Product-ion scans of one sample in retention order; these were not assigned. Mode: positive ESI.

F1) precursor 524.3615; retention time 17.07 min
{506.3338, 100%}  {183.9603, 56%}  {184.9777, 21%}  {185.9641, 14%}  {339.2007, 4%}  {507.1182, 3%}  {496.3917, 3%}  {478.3415, 3%}  {504.3191, 2%}  {419.2860, 2%}
{124.9759, 1%}  {463.3701, 1%}  {481.2922, 1%}

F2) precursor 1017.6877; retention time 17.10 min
{184.0731, 100%}  {496.3396, 23%}  {104.1071, 22%}  {522.3550, 6%}  {478.3292, 5%}  {124.9998, 2%}  {258.1098, 1%}  {504.3434, 1%}  {198.0887, 1%}

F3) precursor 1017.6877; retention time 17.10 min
{522.3423, 100%}  {496.3657, 93%}  {625.4451, 43%}  {478.3440, 16%}  {504.3613, 11%}  {510.3967, 9%}  {679.4024, 7%}  {536.3544, 6%}  {958.7178, 2%}  {768.9109, 2%}
{520.4161, 1%}  {523.3901, 1%}  {769.6906, 1%}  {518.4991, 1%}  {497.4247, 1%}

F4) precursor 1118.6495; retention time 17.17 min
{938.5872, 100%}  {1082.6527, 94%}  {760.3586, 21%}  {518.2825, 19%}  {952.5907, 13%}  {1100.5514, 12%}  {1058.7062, 9%}  {1074.1293, 7%}  {1041.1836, 7%}  {1083.7168, 5%}
{1014.5155, 5%}  {1076.5790, 4%}  {1101.3230, 4%}  {1081.1282, 4%}  {1013.6273, 4%}  {504.4239, 3%}  {984.8762, 3%}  {487.4281, 3%}  {1088.0485, 3%}  {1038.6030, 3%}
{811.1344, 3%}  {523.4633, 3%}  {535.2737, 3%}  {823.5818, 3%}  {877.2843, 3%}  {579.3936, 2%}  {496.5430, 2%}  {940.9366, 2%}

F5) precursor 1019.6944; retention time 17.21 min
{184.0732, 100%}  {104.1071, 19%}  {185.0768, 17%}  {497.3431, 13%}  {496.3397, 10%}  {498.3456, 6%}  {186.0776, 5%}  {105.1104, 3%}  {523.3585, 3%}  {479.3319, 3%}
{522.3551, 2%}  {478.3299, 2%}  {124.9999, 2%}  {524.3605, 2%}  {480.3345, 1%}

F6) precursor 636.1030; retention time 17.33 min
{518.4160, 100%}  {577.3193, 92%}  {187.1736, 70%}  {392.1832, 57%}  {543.1702, 57%}  {371.3477, 49%}  {337.2599, 49%}  {624.1616, 46%}  {310.1461, 45%}  {482.3381, 43%}
{588.1011, 42%}  {562.1276, 40%}  {592.0939, 26%}  {249.2657, 24%}  {184.1551, 24%}  {413.0016, 22%}  {558.0011, 20%}  {270.2412, 20%}  {142.9226, 16%}  {182.0224, 16%}
{410.9519, 15%}  {617.3046, 15%}

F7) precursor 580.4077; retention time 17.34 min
{104.1070, 100%}  {117.0100, 57%}  {464.2814, 12%}  {118.0133, 12%}  {184.0728, 11%}  {105.1104, 11%}  {268.0611, 8%}  {482.2939, 6%}  {223.0026, 5%}  {478.3301, 5%}
{269.0049, 4%}  {461.2354, 3%}  {313.2725, 3%}  {240.0990, 3%}  {423.2183, 3%}  {268.0044, 3%}  {562.3185, 2%}  {270.0019, 2%}  {280.1150, 2%}  {324.0129, 2%}
{267.0663, 2%}  {520.3101, 2%}  {266.0619, 2%}  {263.9425, 2%}  {463.2859, 2%}  {102.0907, 2%}  {476.1808, 2%}  {435.2191, 2%}

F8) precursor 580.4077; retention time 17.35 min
{550.0958, 100%}  {562.3376, 25%}  {434.2657, 12%}  {520.4216, 8%}  {521.3165, 8%}  {548.6512, 6%}  {324.0666, 5%}  {336.1407, 5%}  {563.2336, 4%}  {433.2104, 4%}
{475.2817, 4%}  {524.1677, 4%}  {561.7136, 3%}  {280.1862, 3%}  {322.9900, 3%}  {522.4727, 3%}  {184.0817, 3%}  {519.3281, 3%}  {322.0181, 2%}  {528.5769, 2%}
{525.1756, 2%}  {490.1426, 2%}  {498.3853, 2%}  {534.2805, 2%}  {426.4156, 2%}  {147.0027, 2%}  {544.4434, 1%}  {339.1939, 1%}

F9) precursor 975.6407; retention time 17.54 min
{975.6439, 100%}  {917.7289, 47%}  {945.3130, 41%}  {714.9563, 34%}  {583.5289, 33%}  {919.3436, 31%}  {957.5023, 31%}  {872.7646, 28%}  {593.1534, 27%}  {757.3165, 26%}
{711.3766, 26%}  {897.9934, 21%}  {637.2917, 19%}  {873.4966, 19%}  {496.5164, 19%}  {466.2869, 19%}  {519.5374, 19%}  {920.0413, 18%}  {324.0338, 17%}  {802.7955, 16%}
{958.6943, 15%}  {727.4711, 14%}  {917.0231, 13%}  {620.5987, 11%}  {951.9008, 11%}  {402.1784, 10%}  {948.6433, 9%}  {687.6785, 9%}

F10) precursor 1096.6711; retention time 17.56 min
{1035.5665, 100%}  {1060.8955, 92%}  {1078.2515, 87%}  {1015.9589, 70%}  {1058.4982, 65%}  {991.7207, 56%}  {999.5541, 43%}  {741.4427, 40%}  {993.4225, 39%}  {483.3260, 37%}
{784.4493, 36%}  {902.5437, 36%}  {571.3256, 33%}  {517.8567, 31%}  {1033.7256, 31%}  {617.2800, 30%}  {812.5520, 30%}  {688.1329, 28%}  {518.5127, 27%}  {1079.6962, 25%}
{1062.2415, 25%}  {557.5703, 24%}  {496.4978, 22%}  {355.1386, 22%}  {293.0072, 22%}  {1080.7218, 20%}  {726.2092, 20%}  {1064.7965, 20%}

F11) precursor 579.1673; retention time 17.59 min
{549.1742, 100%}  {561.3770, 34%}  {560.5048, 16%}  {433.1932, 14%}  {519.3946, 12%}  {489.0123, 9%}  {569.9151, 8%}  {518.4348, 7%}  {523.2721, 6%}  {279.0937, 6%}
{335.1359, 6%}  {321.9900, 5%}  {520.3121, 5%}  {467.1291, 4%}  {558.0172, 4%}  {323.0493, 4%}  {497.1989, 4%}  {570.6116, 3%}  {475.3210, 3%}  {222.9739, 3%}
{311.1487, 2%}  {527.2670, 2%}  {521.2346, 2%}  {494.3519, 2%}  {240.2042, 2%}  {548.0688, 2%}  {341.1990, 2%}  {533.3915, 2%}

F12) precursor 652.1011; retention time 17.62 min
{143.0701, 100%}  {115.0753, 47%}  {171.0649, 24%}  {547.0533, 8%}  {125.0596, 4%}  {184.0718, 3%}  {478.3228, 1%}  {111.0437, 1%}  {104.1068, 1%}

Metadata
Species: Homo sapiens
MS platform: LTQ Orbitrap Velos
Study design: Human Calu-3 lung cells were infected with pandemic H1N1 influenza virus (Cal04) or mock-infected, and lipids were profiled over a time course. Five biological replicates per condition and time point were collected.
Sample: time: 36 h; material: cultured lung cells, lipid extract; extract: MPLEx chloroform/methanol, organic phase (lipids); strain: Calu-3; treatment: mock infection; method: lipidomics LC-MS/MS, positive mode, C18 column, LTQ Orbitrap Velos
Study: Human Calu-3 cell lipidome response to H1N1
